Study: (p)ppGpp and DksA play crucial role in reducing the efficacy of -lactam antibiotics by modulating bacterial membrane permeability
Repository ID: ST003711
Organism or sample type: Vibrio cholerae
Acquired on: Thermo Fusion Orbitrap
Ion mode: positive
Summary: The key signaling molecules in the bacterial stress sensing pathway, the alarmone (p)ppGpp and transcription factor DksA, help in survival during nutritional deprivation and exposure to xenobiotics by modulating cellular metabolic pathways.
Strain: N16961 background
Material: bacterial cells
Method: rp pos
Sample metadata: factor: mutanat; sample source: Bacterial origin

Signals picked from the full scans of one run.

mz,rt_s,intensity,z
271.0327,291,1.8e4,-
136.0757,291,8.0e3,-
229.2163,291,5.3e3,-
225.1962,291,4.5e3,-
143.9969,291,4.4e3,-
165.1638,291,4.4e3,-
331.1977,291,4.1e3,-
86.1047,291,3.9e3,-
304.1869,293,9.8e3,-
146.0812,293,4.8e3,-
313.1986,293,4.7e3,-
185.0057,293,3.4e3,-
217.1046,295,2.5e4,-
195.1228,295,1.3e4,-
128.0707,295,6.6e3,-
348.1595,295,6.1e3,-
237.1832,295,4.8e3,-
196.0029,295,4.2e3,-
278.1832,295,4.0e3,-
251.2007,295,4.0e3,-
119.0704,295,3.4e3,-
194.1468,295,3.3e3,-
123.0442,297,1.3e4,-
175.1116,297,4.6e3,-
243.1955,297,3.8e3,-
431.0858,297,3.4e3,-
516.6627,298,2.3e4,-
325.2236,298,1.2e4,-
129.0546,298,5.2e3,-
227.9383,298,3.8e3,-
521.3353,300,1.7e4,-
247.1288,300,1.6e4,-
118.0500,300,5.7e3,-
333.1853,302,2.2e4,-
148.9757,302,2.0e4,-
318.1660,302,1.4e4,-
130.9653,302,1.2e4,-
300.1918,302,1.0e4,-
305.2687,302,8.9e3,-
449.1210,302,5.1e3,-
306.2429,302,4.2e3,-
179.1057,302,3.6e3,-
153.0339,304,1.9e4,-
456.0462,304,1.4e4,-
183.1014,304,8.5e3,-
280.9937,304,8.0e3,-
185.0421,304,4.9e3,-
193.0288,304,4.9e3,-
153.0523,304,4.8e3,-
167.0131,306,2.7e4,-
441.7289,306,5.9e3,-
203.1642,306,5.8e3,-
214.0897,306,5.8e3,-
159.0652,306,5.6e3,-
129.0659,306,3.9e3,-
284.9286,306,3.5e3,-
394.0838,307,6.9e3,-
128.1152,307,5.3e3,-
141.0660,309,4.0e3,-
223.0966,309,3.3e3,-
195.1227,311,6.4e3,-
281.2476,311,4.7e3,-
207.2108,311,4.4e3,-
226.0975,311,3.7e3,-
139.1393,311,3.6e3,-
115.0389,313,6.3e3,-
430.0888,313,5.2e3,-
137.0598,313,4.9e3,-
315.1553,313,4.5e3,-
236.2091,313,4.0e3,-
113.0190,313,3.9e3,-
151.9746,313,3.7e3,-
203.1067,313,3.4e3,-
149.9974,314,7.4e3,-
208.1778,314,7.2e3,-
112.0758,314,4.3e3,-
257.1360,314,4.2e3,-
752.2254,316,3.1e4,-
376.6160,316,2.3e4,-
139.0754,316,2.2e4,-
810.1333,316,1.1e4,-
774.2075,316,9.6e3,-
391.1088,316,4.1e3,-
136.0758,316,3.8e3,-
360.2129,318,6.3e3,-
165.1638,318,4.7e3,-
137.0296,318,4.1e3,-
594.1588,318,3.4e3,-
169.0472,320,1.4e4,-
478.1463,320,1.0e4,-
442.3011,320,6.1e3,-
464.1309,320,4.1e3,-
311.2557,320,4.0e3,-
199.0945,320,3.4e3,-
153.0523,321,1.2e4,-
345.0431,321,6.6e3,-
213.1486,321,5.2e3,-
206.0668,321,4.6e3,-
103.0060,321,3.4e3,-
332.2182,323,9.1e3,-
